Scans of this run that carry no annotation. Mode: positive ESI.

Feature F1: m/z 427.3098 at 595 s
peak_mz	rel_int
90.9766	167
108.9885	45
123.1125	41
165.0506	50
165.0910	41
171.1392	52
204.9790	34
239.0634	38
367.0020	64
425.2552	36
425.4830	55
427.3041	1000

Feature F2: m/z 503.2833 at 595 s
peak_mz	rel_int
98.0690	111
107.9687	75
148.9371	69
155.0072	75
167.9201	87
169.1499	99
208.9095	78
284.9112	57
334.9086	75
343.1768	60
399.2318	123
415.2500	81
427.2820	66
457.2746	141
459.2234	72
483.0472	102
500.3595	72
500.5121	75
501.3376	156
501.3780	63
501.5258	63
503.2816	1000

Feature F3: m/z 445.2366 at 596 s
peak_mz	rel_int
107.9600	156
108.0413	66
120.9920	57
183.0639	55
206.8914	55
271.1532	66
283.1535	57
358.8102	46
360.9823	42
399.2341	75
400.2363	55
428.9842	51
443.2094	57
443.2831	104
443.3335	253
445.2414	1000

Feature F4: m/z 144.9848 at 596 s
peak_mz	rel_int
121.9653	1000
123.9642	54
131.9615	286
144.9840	152

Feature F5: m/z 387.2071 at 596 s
peak_mz	rel_int
109.1011	225
158.9634	225
184.8928	258
185.8845	267
216.9219	167
225.0376	192
237.0942	192
341.1900	625
343.2020	192
346.9944	192
371.2245	150
385.1720	158
385.2567	1000
385.2791	858

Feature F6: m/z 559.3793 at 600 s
peak_mz	rel_int
87.0488	144
88.0477	63
203.1277	104
206.1321	91
217.0867	86
223.0637	51
226.9409	71
261.1712	68
322.9727	81
330.8441	99
353.2175	56
390.9868	86
393.0247	66
457.2789	151
515.3197	237
516.3196	78
518.9752	51
519.2877	58
556.3898	151
557.3665	88
557.4581	134
559.3831	1000

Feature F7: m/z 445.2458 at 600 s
peak_mz	rel_int
90.9723	85
101.0711	54
206.1320	54
208.8910	77
226.0400	46
283.7500	48
319.3016	54
341.2010	98
359.0270	44
383.1343	42
399.2418	40
400.2393	42
400.9256	65
443.2007	44
443.2351	46
443.2904	200
443.3297	331
445.2401	1000

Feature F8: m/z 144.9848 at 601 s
peak_mz	rel_int
103.9522	28
121.9664	1000
122.9644	24
123.9726	28
124.0489	33
131.9598	127
144.9817	206

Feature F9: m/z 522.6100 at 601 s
peak_mz	rel_int
188.9085	167
190.9028	1000
203.1840	128
208.9081	183
256.1469	194
270.3184	233
283.2671	161
283.3145	144
288.8318	161
290.8305	128
311.2892	150
326.9888	155
350.9802	139
358.8007	239
359.8034	155
360.7513	133
430.4251	150
440.2294	128
463.2311	139
519.5529	128
519.6035	200
520.5859	317

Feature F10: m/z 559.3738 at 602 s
peak_mz	rel_int
87.0426	410
89.0452	393
105.8768	541
133.0858	590
145.0901	393
176.9855	475
178.1365	426
190.8985	672
198.1216	623
203.1275	426
204.2364	426
226.1211	459
279.0743	541
282.2860	508
353.2496	623
460.0381	722
515.3156	557
517.3208	410
556.3713	853
557.3312	557
557.3713	1000
557.5383	426

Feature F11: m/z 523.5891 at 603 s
peak_mz	rel_int
80.9474	437
118.0862	409
140.9745	352
162.9503	409
186.0357	409
190.8789	437
208.9099	352
222.9756	352
229.1389	352
233.0093	479
242.9724	550
267.2749	409
295.8720	409
299.0595	507
302.8250	352
384.2515	437
386.9377	409
479.1489	409
482.2751	507
520.5908	958
521.2992	437
521.5878	1000

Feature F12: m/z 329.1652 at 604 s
peak_mz	rel_int
167.0731	409
211.1019	614
223.8680	386
232.2449	477
239.1606	1000
262.9168	545
327.1348	432
327.1734	750
327.3785	568

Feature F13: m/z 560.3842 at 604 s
peak_mz	rel_int
109.1055	198
131.0794	215
148.0863	153
158.9585	192
195.0088	192
203.1279	170
209.1219	147
227.1928	141
265.0150	153
269.0740	209
310.3119	407
322.9515	158
326.1268	181
332.9651	158
407.7051	198
433.1829	164
515.2651	220
515.3221	232
557.3430	226
557.4047	209
558.5623	198
560.3850	1000

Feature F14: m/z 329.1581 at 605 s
peak_mz	rel_int
90.9780	129
145.0989	51
150.0636	71
158.9637	68
162.9038	81
190.8981	66
190.9612	45
208.9126	48
244.8189	56
262.1315	51
268.2980	51
270.0883	58
327.2176	51
327.3844	121
329.1579	1000

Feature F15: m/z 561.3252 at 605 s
peak_mz	rel_int
82.9432	40
90.9814	42
117.0900	56
190.8988	47
209.1019	34
276.9592	45
281.2148	34
282.2790	67
284.8149	33
292.2986	59
310.3134	53
322.9376	33
330.8515	53
391.2733	39
469.2943	31
515.3010	59
515.3751	37
519.2943	33
558.4908	62
559.3808	1000
559.5154	403
561.3225	884

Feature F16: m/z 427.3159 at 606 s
peak_mz	rel_int
90.9755	1000
129.9868	337
190.9083	180
198.0201	258
226.9521	303
231.0805	416
231.9269	270
258.8905	517
323.1087	348
365.2003	225
381.3134	360
425.2856	180
425.3236	393

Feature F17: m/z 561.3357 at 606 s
peak_mz	rel_int
87.0426	71
162.0500	60
184.9865	54
231.7316	67
234.1187	79
246.0412	84
281.2953	52
282.2791	64
310.3058	101
402.3830	47
428.8646	58
457.2819	56
499.8199	60
503.2844	142
515.3235	127
516.3228	58
536.8627	77
558.5552	79
559.3823	1000
559.4526	56
559.5176	601
561.3300	721

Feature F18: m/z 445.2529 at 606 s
peak_mz	rel_int
107.9718	282
142.0762	105
187.0388	133
206.8974	221
218.9925	99
274.9041	127
295.1832	122
341.1967	271
345.6936	171
347.9954	116
351.8046	105
385.2168	94
385.2608	155
399.2362	304
400.2407	337
443.2977	1000
443.3388	459

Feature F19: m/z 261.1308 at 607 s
peak_mz	rel_int
90.9740	132
161.0855	82
189.0965	111
210.8880	88
212.8807	79
227.2512	50
243.1628	67
261.1300	1000

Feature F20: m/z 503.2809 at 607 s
peak_mz	rel_int
80.9489	78
115.9673	34
175.1370	49
273.1015	34
283.0785	51
299.1410	39
334.9814	42
342.1999	49
387.0089	28
399.2334	64
400.2405	60
416.2317	36
436.9772	51
457.2671	46
461.0211	77
462.9563	67
473.2413	34
500.3143	49
501.3323	90
501.3692	80
501.5027	33
503.2838	1000

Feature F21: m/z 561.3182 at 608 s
peak_mz	rel_int
119.0071	78
127.0413	62
133.0836	47
140.0660	51
183.0627	49
269.9638	57
282.2763	53
326.8713	59
335.3129	51
378.9749	61
394.0996	61
397.9694	51
506.9985	62
511.8898	55
513.3504	61
515.3184	145
516.3217	80
529.4502	68
559.3749	1000
559.5034	150
559.5311	217
561.3252	703

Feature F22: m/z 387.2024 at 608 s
peak_mz	rel_int
133.0842	33
137.0540	35
216.9258	57
237.0506	51
249.1176	48
271.9987	41
283.1340	46
341.2027	151
371.2266	33
385.2564	420
387.1989	1000

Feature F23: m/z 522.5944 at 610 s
peak_mz	rel_int
85.1020	36
97.1019	37
107.0871	46
162.9847	31
172.9784	29
185.1323	25
206.8886	37
228.2085	45
270.3180	54
271.1129	33
271.3159	28
295.0233	25
342.2708	33
353.3352	40
457.2796	35
480.9838	48
509.3698	40
519.3255	40
519.9833	29
520.2738	54
520.5769	57
522.6013	1000

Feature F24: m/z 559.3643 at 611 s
peak_mz	rel_int
87.0453	573
107.9676	223
109.1018	301
171.1375	243
203.1083	243
206.1355	680
226.9522	223
233.1793	223
252.8747	233
254.9175	272
261.1763	252
271.1410	330
273.0696	350
341.1708	417
390.0291	359
427.2690	291
457.2812	233
511.2901	291
515.3223	427
556.3705	1000
556.4409	320
557.3672	359

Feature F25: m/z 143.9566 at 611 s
peak_mz	rel_int
115.9659	36
121.9664	1000
122.9654	30
131.9607	102

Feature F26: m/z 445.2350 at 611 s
peak_mz	rel_int
80.9465	358
89.0614	445
90.9798	457
138.8825	222
165.0929	445
206.8808	395
242.9216	333
260.8852	222
261.1293	346
341.2022	284
353.2266	272
354.6832	247
399.2402	1000
402.9593	272
404.9808	321
406.9892	222
429.2453	358
442.9168	259
443.2082	272
443.2753	766
443.2976	914
443.3430	938

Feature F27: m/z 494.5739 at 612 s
peak_mz	rel_int
95.0468	308
98.9814	256
119.0843	461
211.0014	474
217.8094	256
226.9469	346
242.2863	1000
258.2489	526
270.2002	487
270.3141	269
300.9003	295
325.9913	333
330.9419	282
351.2081	333
356.2277	333
374.2359	269
417.1932	346
450.8694	295
453.3287	449
489.8058	641
492.5414	615
493.0432	295

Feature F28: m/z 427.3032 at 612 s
peak_mz	rel_int
90.0616	32
90.9783	95
163.1140	53
216.9154	38
258.9485	53
310.1341	47
359.2151	67
410.0428	36
425.2086	55
427.3020	1000

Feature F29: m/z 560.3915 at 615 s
peak_mz	rel_int
87.0433	142
101.0710	176
118.0939	148
201.1573	193
281.2971	142
319.2092	193
357.1652	153
382.1885	165
390.9586	153
395.1465	148
418.2908	216
435.1250	142
445.2521	227
457.2750	165
481.0049	125
513.3886	125
533.2856	239
557.0361	165
557.3765	244
558.3142	233
558.5244	193
560.3904	1000

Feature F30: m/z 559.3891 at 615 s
peak_mz	rel_int
87.0411	102
88.0476	57
99.0796	85
165.0110	72
203.1272	44
299.1432	53
314.9920	63
333.1504	49
334.9929	49
391.0663	47
393.1091	47
411.1658	68
447.0142	66
458.2705	76
515.3196	102
518.9942	63
542.9679	51
552.8556	47
556.3646	106
557.3642	106
557.4031	68
559.3819	1000

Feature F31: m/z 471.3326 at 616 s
peak_mz	rel_int
80.9462	56
83.0138	67
90.9753	56
91.0552	71
108.0879	54
158.9333	46
169.0905	62
169.1147	46
205.0926	75
238.9281	52
274.9279	50
302.9629	67
302.9992	42
333.0085	60
351.1713	54
402.2616	44
428.3199	75
435.2964	64
468.3519	44
468.5367	247
469.2138	69
471.3298	1000

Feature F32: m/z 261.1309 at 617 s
peak_mz	rel_int
90.9774	59
135.0027	44
190.0944	59
201.1109	75
210.8817	57
216.1355	62
237.0410	75
261.1280	1000

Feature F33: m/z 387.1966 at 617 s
peak_mz	rel_int
111.0816	52
145.1025	62
185.0186	32
197.0738	41
221.1600	32
241.0968	32
256.9021	41
268.8673	34
281.0023	36
284.1637	41
317.9360	62
328.2946	42
329.1583	41
331.2025	31
338.3331	28
341.1976	89
342.2023	39
358.2186	31
366.9432	26
385.1891	37
385.2538	312
387.2000	1000

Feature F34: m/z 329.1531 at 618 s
peak_mz	rel_int
89.0609	691
116.0485	437
116.9976	673
158.9592	563
159.9691	563
222.8785	945
244.9035	491
266.0258	327
281.1773	291
283.1401	327
307.9622	618
327.1504	454
327.2124	1000

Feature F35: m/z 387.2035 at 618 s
peak_mz	rel_int
80.9496	96
168.1764	67
175.0962	59
204.9899	46
216.9179	42
219.1260	62
220.8550	47
249.9361	39
259.2156	34
265.2516	51
269.1211	41
283.1593	34
300.9908	52
328.1371	57
328.8256	54
339.3569	36
340.3528	41
341.1921	93
367.2824	34
385.2547	199
387.1992	1000

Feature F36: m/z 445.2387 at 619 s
peak_mz	rel_int
189.0768	44
261.1460	28
275.2771	36
283.1568	24
295.1946	25
306.9212	52
329.0216	32
358.9935	29
399.2312	109
404.9808	25
429.1524	31
443.0441	25
443.2979	207
443.3373	188
445.2403	1000

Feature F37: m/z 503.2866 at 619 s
peak_mz	rel_int
198.9712	42
257.1024	51
295.0679	64
300.1489	44
372.9784	54
399.1944	115
399.2360	135
415.2208	44
422.9591	49
433.1141	49
457.2792	132
492.7552	98
501.2040	47
501.3086	49
501.3464	44
501.4866	56
503.2829	1000

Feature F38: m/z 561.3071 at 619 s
peak_mz	rel_int
119.0867	65
158.9628	60
176.9941	52
205.1283	77
226.9470	46
296.1372	56
299.3174	58
310.3102	158
324.0368	56
327.3148	62
334.9097	54
423.0356	58
469.3320	62
485.3303	79
503.2787	54
509.3095	81
513.2538	48
515.3252	88
517.3248	77
559.3146	62
559.3805	1000
559.5181	669

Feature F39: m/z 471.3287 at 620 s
peak_mz	rel_int
87.0488	65
89.0600	55
135.0049	59
141.1568	59
142.9402	55
162.9963	69
190.9018	61
260.9010	43
282.9804	47
309.1016	75
351.1704	65
364.8593	61
410.9698	65
426.3246	61
430.9947	87
431.9799	81
468.5397	242
468.9423	67
469.2075	83
469.2681	53
469.3555	106
471.3298	1000

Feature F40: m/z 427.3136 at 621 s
peak_mz	rel_int
90.9778	1000
147.0794	403
158.9628	298
190.9648	403
216.9688	418
222.9519	343
240.9928	448
259.0876	298
259.1305	284
262.1020	358
328.1844	702
359.1399	343
386.9747	269
405.9663	254
425.2723	358

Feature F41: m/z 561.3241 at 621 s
peak_mz	rel_int
87.0425	39
90.9741	46
171.0971	48
309.2779	34
309.3251	34
310.3088	51
339.1699	43
369.2277	39
393.0097	37
396.0039	34
413.9269	43
473.2672	42
490.9527	34
515.3196	165
558.3565	36
558.4957	131
558.9733	42
559.1350	71
559.2833	43
559.3858	827
559.5181	540
561.3257	1000

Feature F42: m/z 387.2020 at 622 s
peak_mz	rel_int
117.0872	58
156.9457	58
162.9039	44
188.9996	72
204.9646	64
216.9179	40
219.0645	44
292.1672	50
295.2003	32
305.1425	42
341.1953	231
371.2184	42
385.0458	48
385.2584	281
387.1988	1000

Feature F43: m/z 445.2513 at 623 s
peak_mz	rel_int
106.9633	192
133.1048	244
144.9788	122
203.1232	141
283.1530	167
289.1398	128
299.1418	115
306.8888	186
341.1917	417
353.1018	135
354.2267	135
358.2124	263
385.3026	109
389.2103	224
397.2611	167
399.2310	443
403.1891	160
406.0236	173
425.3168	147
443.2730	122
443.3247	1000
443.4261	141

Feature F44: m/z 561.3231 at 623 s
peak_mz	rel_int
87.0438	43
191.1006	39
211.0985	41
226.9215	36
226.9503	28
262.8924	28
282.2780	70
310.3141	32
311.1433	28
330.8453	27
437.2173	40
446.1157	30
457.2784	52
503.2615	40
515.3206	139
516.3240	44
557.3595	30
558.9573	39
559.0332	32
559.3871	938
559.5175	1000
561.3224	559

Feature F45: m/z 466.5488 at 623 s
peak_mz	rel_int
89.0610	480
123.0391	620
131.0830	680
134.0849	480
195.1001	520
205.0675	440
239.1536	540
242.2898	1000
336.1630	440
344.2230	420
353.2538	420
401.0031	440
407.2756	480
408.2472	400
411.1875	500
449.3701	460
464.5023	420

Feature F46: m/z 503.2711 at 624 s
peak_mz	rel_int
85.1009	388
162.0259	541
176.1375	286
289.1092	245
298.9099	214
299.1410	214
301.0290	255
331.0533	265
336.9953	480
337.0695	174
341.1925	184
374.2363	225
388.6687	174
428.2598	174
446.2570	347
457.2727	1000
457.8082	408
458.2923	337
461.1853	245
500.3528	235
500.9882	163
501.3453	582

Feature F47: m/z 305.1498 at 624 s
peak_mz	rel_int
303.1015	372
303.1376	1000

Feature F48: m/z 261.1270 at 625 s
peak_mz	rel_int
129.0447	80
149.0975	124
230.8741	109
251.9058	50
256.8844	68
259.1165	95
261.1302	1000

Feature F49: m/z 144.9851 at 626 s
peak_mz	rel_int
121.9662	1000
127.9652	41
131.9262	22
131.9631	171
144.9820	253

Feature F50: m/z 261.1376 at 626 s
peak_mz	rel_int
189.0907	476
192.8751	1000
228.8846	405
245.1600	643

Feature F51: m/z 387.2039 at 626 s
peak_mz	rel_int
160.0347	45
198.9885	63
216.9177	131
251.1900	45
253.1484	43
287.2039	77
290.2094	45
292.2217	45
297.1694	45
323.9572	47
337.9502	47
338.3480	45
341.1863	101
342.1991	88
350.3830	72
367.1850	47
372.2297	61
385.0906	38
385.2165	108
385.2557	428
385.2932	77
387.1992	1000

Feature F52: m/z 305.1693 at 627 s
peak_mz	rel_int
135.0010	558
171.0618	489
209.1190	651
257.1607	605
303.0746	837
303.1422	1000
303.3037	442

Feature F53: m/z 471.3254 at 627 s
peak_mz	rel_int
90.9774	1000
121.0878	723
135.0038	680
177.1672	574
185.0053	787
188.0992	744
283.1761	340
329.2021	617
432.9615	596
467.1929	766
468.5337	404
469.2365	447
469.2986	659
469.3843	489

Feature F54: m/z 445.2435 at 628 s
peak_mz	rel_int
158.9555	34
177.1643	41
178.9958	43
181.9365	47
205.1326	52
209.0271	35
226.9529	50
257.1504	56
278.8994	34
352.9790	30
397.1914	39
399.2372	48
421.9739	47
443.3045	238
443.3358	207
445.2382	1000

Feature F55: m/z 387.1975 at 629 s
peak_mz	rel_int
104.9942	37
133.9781	35
135.0056	49
175.9544	58
177.1223	49
179.1095	32
214.2002	65
216.9232	100
220.9517	32
267.2625	41
283.1513	81
299.1449	40
310.0152	55
339.9553	55
341.1905	144
371.2384	54
384.2876	43
385.1928	32
385.2560	327
387.1975	1000

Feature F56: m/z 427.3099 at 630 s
peak_mz	rel_int
90.9756	1000
170.9694	558
225.2021	519
261.0670	500
299.1102	558
331.1484	500
360.2188	404
413.4427	308
425.2979	308

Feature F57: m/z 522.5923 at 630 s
peak_mz	rel_int
162.9956	39
218.9056	23
219.0558	27
241.2725	37
264.2702	28
283.1707	26
312.2782	34
328.7617	58
342.7722	27
343.1192	39
397.1860	44
455.1003	33
455.5012	33
457.2041	27
462.9749	27
465.0251	38
472.7016	31
479.3313	50
519.1729	29
520.4207	29
520.5724	109
522.5956	1000

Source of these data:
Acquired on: maXis
Study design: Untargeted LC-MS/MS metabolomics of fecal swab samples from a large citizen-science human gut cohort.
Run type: blank
Dataset: AmericanGut3K dataset
Tags: Fecal
